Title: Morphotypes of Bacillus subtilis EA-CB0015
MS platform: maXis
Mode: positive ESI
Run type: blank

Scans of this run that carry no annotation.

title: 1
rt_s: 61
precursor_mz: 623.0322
peaks:
  125.9942: 7
  331.9542: 7
  351.9605: 4
  354.9265: 4
  391.9734: 6
  393.9694: 10
  413.9731: 11
  414.9648: 4
  415.9774: 6
  455.9870: 6
  457.9702: 4
  475.9891: 13
  477.9878: 32
  539.9531: 9
  540.0085: 86
  541.0287: 14
  558.0144: 26
  623.0316: 100

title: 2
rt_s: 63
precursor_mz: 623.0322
peaks:
  287.9472: 4
  289.9422: 6
  331.9528: 11
  333.9491: 4
  351.9593: 7
  353.9547: 4
  393.9699: 21
  413.9770: 12
  415.9715: 15
  455.9869: 22
  457.9821: 4
  475.9940: 20
  477.9889: 38
  478.9897: 4
  540.0065: 98
  541.0089: 14
  558.0165: 33
  623.0331: 100

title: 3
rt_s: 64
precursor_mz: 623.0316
peaks:
  125.9929: 5
  289.9436: 6
  329.9601: 4
  331.9528: 12
  351.9575: 8
  353.9528: 4
  393.9702: 22
  413.9764: 14
  415.9725: 13
  455.9872: 20
  457.9826: 7
  475.9939: 23
  477.9888: 38
  478.9872: 5
  540.0057: 100
  541.0091: 11
  558.0154: 33
  623.0319: 99

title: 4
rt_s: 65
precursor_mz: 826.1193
peaks:
  144.0806: 1
  146.0616: 6
  188.0711: 55
  189.0739: 8
  203.0527: 4
  205.0959: 10
  206.1001: 2
  227.0792: 1
  540.0035: 4
  621.8951: 1
  622.0295: 100
  623.0349: 14
  624.0256: 2
  644.0160: 4

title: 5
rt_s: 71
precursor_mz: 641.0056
peaks:
  191.9648: 9
  262.1856: 6
  303.0614: 9
  304.1489: 7
  321.1428: 7
  330.0900: 6
  391.9794: 7
  411.1519: 8
  458.0107: 7
  493.7547: 7
  518.0049: 10
  518.2856: 8
  522.2906: 8
  602.0223: 100
  603.0199: 9
  622.0323: 10
  623.0590: 6
  631.4939: 7

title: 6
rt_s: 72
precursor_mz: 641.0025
peaks:
  125.9897: 6
  136.0602: 7
  221.0928: 6
  227.9611: 7
  229.1548: 6
  248.1773: 8
  355.1058: 7
  359.1081: 6
  369.0763: 6
  535.9875: 6
  582.0166: 14
  602.0240: 100
  602.9999: 7
  603.0515: 9
  604.0442: 8
  617.9517: 11
  639.2857: 6
  641.0059: 10

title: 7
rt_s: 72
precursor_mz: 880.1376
peaks:
  170.0628: 3
  246.0905: 3
  254.0690: 4
  259.0332: 4
  259.1154: 100
  260.1204: 22
  262.1193: 4
  263.1425: 7
  285.1494: 3
  296.9144: 3
  298.0778: 3
  329.0112: 2
  335.1120: 3
  496.0960: 4
  555.0303: 3
  622.0232: 5
  644.0126: 41
  645.0106: 7

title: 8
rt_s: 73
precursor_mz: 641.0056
peaks:
  112.0534: 7
  130.1045: 6
  257.0938: 7
  278.0775: 6
  387.2037: 5
  413.9851: 6
  455.1318: 6
  499.9964: 5
  509.0293: 6
  560.2526: 6
  582.0262: 9
  597.9547: 6
  601.9338: 6
  602.0181: 100
  603.0131: 7
  603.0538: 16
  605.0392: 7
  625.0214: 6

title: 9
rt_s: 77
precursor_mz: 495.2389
peaks:
  107.9957: 6
  110.0747: 12
  120.0818: 5
  165.0506: 5
  181.0387: 6
  197.1277: 6
  217.0851: 5
  235.0881: 6
  247.0388: 8
  253.0584: 5
  255.0992: 6
  257.0451: 6
  259.1165: 100
  260.1164: 13
  293.0866: 5
  318.1161: 6
  331.0586: 5
  431.8062: 8

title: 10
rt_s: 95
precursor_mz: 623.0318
peaks:
  287.9488: 6
  289.9414: 6
  331.9537: 13
  351.9606: 9
  353.9538: 5
  393.9698: 23
  413.9767: 14
  415.9722: 15
  455.9866: 21
  457.9822: 7
  475.9929: 25
  477.9889: 40
  478.9876: 5
  540.0058: 100
  541.0098: 12
  558.0168: 37
  559.0220: 5
  623.0317: 95

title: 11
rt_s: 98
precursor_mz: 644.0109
peaks:
  145.8847: 8
  288.9566: 8
  344.1101: 7
  385.0460: 7
  391.9820: 8
  393.9623: 12
  395.9647: 7
  416.9615: 6
  453.9951: 7
  518.0099: 12
  540.0123: 16
  562.0026: 8
  574.0094: 7
  582.0126: 15
  602.0204: 100
  603.0320: 23
  642.3323: 9
  644.0150: 71

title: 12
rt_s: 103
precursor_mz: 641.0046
peaks:
  253.1240: 5
  272.0321: 6
  478.0075: 6
  479.0547: 5
  504.1978: 5
  518.0012: 6
  538.0254: 9
  539.9972: 8
  556.1604: 5
  577.9709: 5
  582.0071: 9
  602.0234: 100
  603.0289: 20
  622.0253: 7
  630.9813: 5
  637.9659: 5
  638.1218: 6
  641.0080: 17

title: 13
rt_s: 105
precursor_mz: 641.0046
peaks:
  112.0515: 6
  137.0789: 5
  183.1142: 3
  253.1205: 4
  336.0132: 4
  395.9144: 4
  454.0073: 3
  496.8303: 5
  540.0069: 8
  541.9866: 4
  561.9990: 5
  582.0258: 7
  602.0197: 100
  603.0225: 22

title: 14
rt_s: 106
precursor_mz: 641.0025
peaks:
  187.1089: 4
  230.1080: 4
  259.0177: 4
  313.1985: 5
  354.0951: 4
  371.9683: 5
  455.9797: 5
  493.2295: 4
  518.0110: 6
  538.0097: 6
  540.0128: 5
  562.0099: 4
  601.9534: 5
  602.0242: 100
  603.0273: 14
  619.9534: 4
  637.9747: 4
  641.0115: 8

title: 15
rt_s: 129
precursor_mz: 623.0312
peaks:
  287.9475: 5
  289.9443: 6
  290.9281: 5
  331.9542: 12
  351.9584: 10
  353.9560: 5
  393.9697: 23
  413.9759: 16
  415.9714: 15
  455.9874: 21
  457.9828: 8
  475.9937: 23
  477.9889: 43
  478.9865: 5
  540.0060: 100
  541.0085: 11
  558.0168: 36
  623.0319: 90

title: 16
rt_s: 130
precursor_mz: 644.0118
peaks:
  110.0727: 7
  247.9314: 7
  254.9252: 10
  256.0968: 7
  274.9189: 7
  297.1636: 7
  311.9448: 9
  393.9558: 8
  538.0248: 6
  582.0192: 12
  602.0239: 100
  603.0396: 10
  617.9776: 10
  619.9703: 13
  622.0404: 8
  639.9706: 10
  640.9946: 7
  644.0125: 47

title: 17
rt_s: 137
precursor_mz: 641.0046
peaks:
  110.0777: 5
  313.2504: 6
  379.0416: 5
  395.9848: 5
  415.9883: 7
  489.2335: 6
  513.2543: 5
  520.0138: 7
  525.6793: 7
  540.0046: 6
  562.0235: 7
  563.7100: 6
  582.0130: 13
  601.9695: 12
  602.0193: 100
  603.0347: 14
  637.9670: 7
  641.0038: 17

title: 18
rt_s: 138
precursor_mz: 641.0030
peaks:
  136.0641: 6
  223.1241: 5
  225.1189: 7
  228.9774: 10
  385.2420: 8
  430.2178: 6
  455.9730: 6
  457.9899: 8
  479.3013: 8
  517.9976: 8
  581.9988: 7
  582.0294: 7
  601.9229: 6
  602.0204: 100
  603.0281: 18
  619.9653: 6
  622.0162: 8
  640.9950: 8

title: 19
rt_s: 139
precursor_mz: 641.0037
peaks:
  172.1062: 6
  195.0995: 5
  200.1340: 6
  227.9584: 6
  229.1454: 5
  278.1285: 5
  290.9396: 5
  307.1837: 6
  328.1247: 5
  373.0626: 5
  518.0003: 13
  539.9915: 15
  582.0230: 31
  601.8356: 5
  602.0232: 100
  603.0228: 11
  622.0288: 9
  637.9641: 7

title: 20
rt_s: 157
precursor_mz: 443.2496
peaks:
  112.0932: 6
  127.0913: 6
  129.1024: 8
  132.1042: 6
  139.0901: 8
  142.0876: 5
  147.1132: 6
  169.0945: 12
  183.1229: 6
  185.0979: 13
  213.0843: 8
  215.1412: 12
  217.0768: 7
  229.1561: 100
  230.1383: 8
  230.1642: 18
  247.1255: 5
  309.1379: 7

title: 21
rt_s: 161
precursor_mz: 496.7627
peaks:
  110.0738: 39
  129.1050: 7
  175.1063: 17
  183.1489: 100
  184.1537: 31
  185.1633: 9
  195.0913: 10
  211.1444: 47
  215.1412: 16
  224.1090: 9
  252.1080: 14
  323.1856: 20
  351.1764: 17
  381.1519: 21
  436.2643: 7
  438.1732: 10
  480.2104: 8
  481.2235: 8

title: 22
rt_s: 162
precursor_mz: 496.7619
peaks:
  110.0738: 34
  129.1051: 16
  167.0922: 9
  175.1075: 9
  183.1502: 100
  184.1475: 15
  185.1682: 9
  195.0867: 14
  211.1438: 62
  212.1477: 11
  215.1359: 16
  226.1620: 13
  252.1124: 18
  323.1813: 17
  351.1776: 11
  352.1801: 11
  381.1495: 17
  438.1715: 11

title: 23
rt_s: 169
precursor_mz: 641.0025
peaks:
  129.1032: 14
  229.0956: 8
  242.1654: 6
  291.1341: 6
  300.1965: 12
  317.2177: 6
  326.1710: 10
  341.1378: 7
  342.1678: 6
  382.2403: 6
  397.1978: 6
  492.2121: 7
  494.1378: 6
  518.0134: 6
  522.0050: 10
  540.0109: 6
  602.0269: 100
  603.0328: 19

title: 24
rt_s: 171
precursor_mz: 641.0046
peaks:
  126.0931: 7
  129.1058: 11
  147.9559: 7
  179.0646: 8
  219.1339: 7
  229.0705: 6
  307.1998: 6
  343.1685: 7
  363.0463: 7
  379.1567: 7
  408.0499: 6
  447.2394: 8
  455.9830: 12
  481.0784: 9
  582.0349: 7
  602.0218: 100
  603.0317: 10
  639.2351: 8

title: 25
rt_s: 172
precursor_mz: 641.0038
peaks:
  129.1050: 4
  156.0787: 6
  203.1079: 9
  211.1456: 5
  217.1259: 5
  226.1153: 5
  229.1477: 7
  254.1492: 7
  288.0831: 5
  328.1894: 6
  351.9672: 5
  462.9934: 5
  518.0002: 6
  538.0185: 5
  582.0175: 7
  602.0244: 100
  603.0246: 12
  637.9639: 6

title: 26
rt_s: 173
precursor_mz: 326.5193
peaks:
  102.0504: 7
  115.0534: 12
  120.0811: 19
  121.0851: 9
  129.1021: 10
  130.0643: 9
  132.0798: 19
  159.0890: 15
  160.0907: 10
  170.0593: 100
  171.0609: 9
  187.1522: 8
  192.1103: 7
  195.0827: 8
  199.1437: 12
  209.1295: 8
  226.1602: 9
  244.1640: 28

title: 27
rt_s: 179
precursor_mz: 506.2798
peaks:
  102.0614: 9
  116.0730: 7
  126.0577: 11
  129.1029: 8
  156.0782: 7
  167.1215: 9
  169.1395: 19
  195.1136: 24
  197.1285: 39
  198.1338: 12
  213.1249: 100
  215.1292: 8
  294.1826: 12
  310.1791: 55
  311.1785: 11
  407.2329: 51
  408.2338: 12
  506.2838: 9

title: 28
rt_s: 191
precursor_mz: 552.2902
peaks:
  120.0818: 63
  129.1072: 15
  169.0985: 27
  183.1499: 20
  187.1100: 39
  215.1051: 30
  216.0997: 15
  235.1060: 41
  262.1165: 31
  263.1074: 24
  301.1522: 19
  319.1593: 100
  326.1672: 40
  432.2511: 19
  433.2427: 15
  511.2850: 24
  529.2934: 88
  530.3031: 41

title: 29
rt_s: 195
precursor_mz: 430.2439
peaks:
  99.0463: 4
  102.0927: 4
  115.0417: 11
  120.0799: 5
  123.1185: 6
  126.0562: 4
  127.0579: 4
  155.0805: 7
  159.0661: 36
  203.1158: 4
  216.0910: 5
  216.1232: 100
  217.1297: 8
  242.1384: 8
  263.1405: 7
  320.0029: 4
  320.1577: 8
  345.1835: 4

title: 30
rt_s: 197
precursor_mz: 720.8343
peaks:
  130.0634: 15
  159.0925: 11
  193.0817: 30
  215.1432: 11
  232.0915: 22
  250.1013: 14
  256.1462: 46
  257.1457: 11
  284.1415: 35
  285.1421: 15
  341.1570: 29
  428.1939: 15
  512.2059: 13
  533.2363: 100
  534.2351: 22
  622.0222: 12
  646.3203: 11
  680.3096: 13

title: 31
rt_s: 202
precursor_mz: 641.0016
peaks:
  136.0779: 10
  197.1285: 8
  209.0927: 6
  211.1489: 6
  215.0637: 6
  267.0906: 6
  283.1388: 6
  412.2989: 6
  442.2092: 7
  518.0266: 8
  540.0094: 8
  582.0131: 10
  583.0334: 6
  601.9327: 7
  602.0195: 100
  603.0277: 13
  637.9628: 9
  641.0068: 10

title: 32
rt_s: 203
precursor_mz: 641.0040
peaks:
  186.9661: 8
  232.1061: 7
  254.9258: 7
  286.0526: 6
  360.1541: 7
  366.2133: 7
  370.9249: 6
  396.8043: 6
  413.2353: 12
  455.9927: 6
  517.9948: 9
  538.0097: 6
  551.8905: 7
  602.0244: 100
  602.9757: 7
  603.0237: 18
  617.9648: 6
  641.0068: 10

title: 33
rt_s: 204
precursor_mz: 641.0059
peaks:
  120.0756: 10
  155.0961: 6
  183.1463: 6
  201.9760: 7
  229.1438: 6
  233.1551: 7
  495.1965: 6
  518.0156: 13
  520.1714: 6
  540.0119: 7
  582.0211: 22
  593.6928: 6
  602.0236: 100
  603.0001: 12
  603.0398: 18
  622.0222: 9
  638.9599: 9
  641.0054: 16

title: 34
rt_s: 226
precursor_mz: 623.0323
peaks:
  289.9430: 7
  291.9393: 4
  331.9518: 11
  351.9597: 8
  373.9640: 4
  393.9704: 21
  413.9767: 13
  415.9726: 13
  455.9871: 19
  457.9840: 6
  475.9948: 23
  477.9895: 37
  478.9875: 5
  540.0060: 100
  541.0079: 12
  558.0178: 34
  559.0179: 4
  623.0321: 90

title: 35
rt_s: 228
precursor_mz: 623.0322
peaks:
  269.9378: 5
  289.9429: 8
  331.9544: 12
  351.9587: 10
  353.9518: 5
  373.9637: 5
  393.9703: 22
  395.9670: 5
  413.9770: 15
  415.9725: 15
  455.9876: 19
  457.9822: 8
  475.9937: 23
  477.9893: 39
  540.0061: 100
  541.0074: 10
  558.0173: 34
  623.0312: 93

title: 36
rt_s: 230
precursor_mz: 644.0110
peaks:
  103.9952: 7
  137.0755: 7
  228.9741: 6
  247.9514: 6
  253.1352: 8
  336.1198: 7
  396.0758: 7
  455.9877: 7
  517.9988: 19
  562.0168: 7
  582.0169: 10
  601.9354: 8
  601.9737: 8
  602.0258: 100
  603.0377: 13
  619.9628: 7
  622.0180: 14
  644.0101: 50

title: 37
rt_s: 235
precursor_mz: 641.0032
peaks:
  125.9964: 4
  138.9871: 5
  229.1560: 5
  248.9838: 5
  285.0650: 4
  298.1824: 5
  403.0067: 5
  518.0001: 11
  522.0053: 6
  540.0062: 8
  562.0012: 6
  582.0126: 6
  601.9061: 6
  602.0226: 100
  602.9905: 12
  603.0323: 13
  638.0025: 6
  641.0065: 5

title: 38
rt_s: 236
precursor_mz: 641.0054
peaks:
  167.0902: 8
  240.3021: 7
  268.9489: 7
  340.9697: 7
  371.9569: 6
  432.9905: 8
  518.0022: 13
  534.0398: 6
  540.8159: 6
  582.0351: 11
  601.9417: 6
  602.0242: 100
  603.0182: 11
  605.0431: 6
  622.0246: 9
  624.0325: 6
  637.9651: 6
  641.0100: 16

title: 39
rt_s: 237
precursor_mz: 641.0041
peaks:
  158.1247: 5
  247.9299: 7
  276.9801: 4
  338.2016: 5
  438.8039: 4
  457.9805: 5
  472.0513: 5
  477.9985: 4
  506.9911: 4
  517.9996: 8
  538.0088: 6
  540.0055: 7
  541.0024: 6
  582.0109: 7
  602.0193: 100
  603.0355: 17
  622.0233: 6
  640.9988: 9

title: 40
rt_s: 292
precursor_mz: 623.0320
peaks:
  289.9431: 7
  290.9259: 5
  291.9375: 6
  331.9537: 12
  351.9601: 9
  353.9589: 5
  393.9706: 25
  413.9760: 16
  415.9720: 16
  455.9882: 20
  457.9839: 8
  475.9922: 23
  477.9897: 45
  478.9872: 5
  540.0062: 100
  541.0092: 11
  558.0168: 35
  623.0323: 92

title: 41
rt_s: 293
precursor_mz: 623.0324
peaks:
  287.9480: 5
  289.9442: 7
  291.9391: 5
  331.9541: 15
  351.9590: 10
  353.9554: 5
  393.9699: 22
  413.9763: 14
  415.9733: 15
  455.9862: 19
  457.9826: 7
  475.9930: 22
  477.9891: 40
  478.9866: 6
  540.0057: 100
  541.0112: 11
  558.0162: 32
  623.0312: 90

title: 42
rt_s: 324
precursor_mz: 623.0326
peaks:
  269.9375: 5
  287.9493: 4
  289.9441: 6
  331.9533: 12
  351.9612: 8
  373.9642: 5
  393.9686: 22
  413.9750: 13
  415.9725: 15
  455.9872: 20
  457.9824: 8
  475.9937: 22
  477.9893: 36
  478.9914: 5
  540.0056: 100
  541.0084: 9
  558.0151: 32
  623.0319: 90

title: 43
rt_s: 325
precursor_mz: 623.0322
peaks:
  289.9423: 8
  331.9534: 12
  333.9489: 5
  351.9615: 10
  353.9550: 5
  393.9705: 24
  395.9672: 5
  413.9767: 16
  415.9717: 15
  455.9871: 20
  457.9840: 8
  475.9946: 23
  477.9898: 40
  478.9861: 5
  540.0065: 100
  541.0076: 12
  558.0161: 35
  623.0322: 89

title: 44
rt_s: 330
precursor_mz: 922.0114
peaks:
  167.0260: 3
  179.0440: 2
  244.9433: 2
  249.0095: 3
  259.1255: 3
  303.2251: 3
  323.1226: 3
  378.3207: 3
  424.0197: 3
  439.9258: 3
  443.7776: 2
  458.7325: 3
  581.0718: 3
  621.9826: 3
  622.0303: 4
  640.1818: 3
  789.9960: 5
  922.0082: 100

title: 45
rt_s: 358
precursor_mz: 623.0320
peaks:
  269.9357: 6
  289.9432: 6
  290.9270: 5
  331.9516: 12
  351.9578: 10
  353.9543: 5
  373.9634: 7
  393.9700: 20
  413.9765: 15
  415.9730: 13
  455.9867: 18
  457.9855: 6
  475.9926: 22
  477.9897: 38
  540.0057: 100
  541.0073: 9
  558.0157: 34
  623.0322: 86

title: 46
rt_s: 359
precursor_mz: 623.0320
peaks:
  269.9354: 5
  289.9445: 10
  290.9277: 5
  331.9547: 14
  351.9590: 8
  373.9632: 5
  393.9699: 25
  413.9780: 16
  415.9742: 16
  455.9884: 22
  457.9839: 7
  475.9942: 25
  477.9900: 43
  478.9850: 5
  540.0061: 100
  541.0080: 11
  558.0173: 38
  623.0323: 97

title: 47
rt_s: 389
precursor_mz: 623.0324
peaks:
  269.9385: 6
  287.9489: 5
  289.9445: 5
  291.9379: 5
  331.9545: 15
  351.9610: 9
  353.9584: 5
  393.9698: 23
  413.9779: 16
  415.9715: 16
  455.9856: 22
  457.9842: 7
  475.9923: 24
  477.9878: 40
  540.0052: 100
  541.0074: 13
  558.0152: 35
  623.0310: 93

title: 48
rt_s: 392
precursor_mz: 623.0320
peaks:
  269.9366: 5
  287.9482: 5
  289.9444: 6
  290.9262: 6
  329.9566: 5
  331.9525: 13
  351.9593: 10
  393.9697: 20
  413.9760: 13
  415.9715: 13
  455.9879: 20
  457.9805: 7
  475.9953: 19
  477.9882: 38
  540.0065: 100
  541.0067: 12
  558.0164: 35
  623.0314: 85

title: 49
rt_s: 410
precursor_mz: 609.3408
peaks:
  109.0473: 3
  266.9883: 4
  267.1020: 3
  267.1223: 3
  274.0977: 3
  281.1831: 3
  315.1935: 3
  322.9119: 3
  372.8370: 3
  484.7624: 3
  582.9457: 8
  607.3146: 12
  609.3381: 100

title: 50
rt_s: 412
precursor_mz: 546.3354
peaks:
  107.0845: 3
  125.0600: 3
  263.0497: 10
  287.9481: 3
  319.1102: 41
  320.1110: 11
  375.0999: 4
  375.1718: 100
  376.1262: 3
  376.1787: 14
  377.1803: 5
  393.1699: 3
  431.2380: 17
  432.2399: 12
  487.2819: 4
  488.3196: 3
  494.0183: 3
  509.2925: 5

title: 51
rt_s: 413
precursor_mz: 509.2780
peaks:
  101.0582: 2
  176.1165: 2
  197.0814: 2
  204.9807: 1
  267.1133: 2
  377.1762: 2
  408.3824: 2
  415.1499: 1
  433.2428: 1
  453.2160: 10
  454.2211: 5
  509.2753: 100

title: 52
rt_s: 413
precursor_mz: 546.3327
peaks:
  135.0093: 2
  263.0457: 12
  264.0558: 2
  281.0724: 2
  306.0599: 1
  319.1099: 33
  320.1072: 5
  375.1728: 100
  376.1763: 20
  377.1788: 3
  393.1787: 1
  403.7755: 2
  431.2325: 20
  432.2417: 6
  433.2408: 2
  487.2987: 4
  488.3214: 1
  509.2819: 4

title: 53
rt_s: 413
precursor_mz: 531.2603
peaks:
  165.0684: 6
  183.0656: 6
  190.0914: 4
  193.0845: 4
  211.0880: 5
  226.9023: 6
  245.0947: 6
  248.0059: 5
  264.0487: 7
  319.1141: 8
  375.1671: 20
  376.1700: 23
  431.2310: 7
  486.0106: 5
  489.3115: 5
  531.2592: 100

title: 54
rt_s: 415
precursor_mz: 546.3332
peaks:
  189.0079: 3
  263.0469: 11
  319.1078: 29
  320.1169: 10
  337.1226: 3
  357.0898: 2
  375.0682: 4
  375.1696: 100
  375.2294: 3
  376.1746: 17
  377.1755: 4
  431.1794: 3
  431.2321: 17
  432.2346: 10
  487.2990: 6
  488.2976: 4
  509.2414: 3
  509.2794: 5

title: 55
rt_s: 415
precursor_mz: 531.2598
peaks:
  136.0581: 8
  141.0403: 6
  187.0390: 7
  201.1030: 7
  250.1830: 9
  256.0054: 6
  263.0422: 7
  265.1142: 6
  268.9019: 6
  319.1104: 6
  364.9007: 7
  375.1647: 15
  376.0833: 7
  408.7729: 6
  412.0052: 6
  487.2148: 6
  531.2601: 100

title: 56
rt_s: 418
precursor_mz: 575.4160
peaks:
  192.0352: 4
  265.1125: 4
  326.8178: 3
  377.1931: 3
  417.2480: 3
  511.0227: 3
  517.3118: 3
  537.1182: 3
  575.4121: 100

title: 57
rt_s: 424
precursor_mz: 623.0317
peaks:
  269.9369: 6
  289.9429: 7
  311.9477: 5
  331.9543: 12
  351.9592: 7
  353.9541: 5
  393.9714: 20
  413.9759: 15
  415.9724: 13
  455.9888: 21
  457.9841: 6
  475.9928: 24
  477.9885: 37
  478.9877: 5
  540.0060: 100
  541.0081: 11
  558.0162: 30
  623.0321: 81

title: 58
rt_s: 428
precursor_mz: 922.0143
peaks:
  276.1171: 3
  305.2063: 3
  346.0396: 4
  354.1517: 4
  367.7638: 3
  416.8068: 4
  448.8558: 3
  449.2186: 4
  489.0189: 3
  520.7377: 3
  548.8024: 3
  555.6057: 4
  668.9741: 3
  922.0156: 100

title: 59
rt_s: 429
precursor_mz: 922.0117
peaks:
  256.9524: 2
  279.1091: 4
  297.0994: 3
  301.1451: 4
  456.0289: 2
  519.2714: 3
  709.0001: 2
  922.0089: 100

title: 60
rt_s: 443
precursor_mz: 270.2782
peaks:
  100.0714: 5
  102.0890: 7
  103.0986: 5
  116.1131: 7
  121.1045: 5
  144.1334: 11
  145.0786: 5
  148.0880: 5
  168.0753: 6
  172.1641: 6
  176.9672: 5
  254.2435: 5
  261.0067: 5
  270.2782: 100
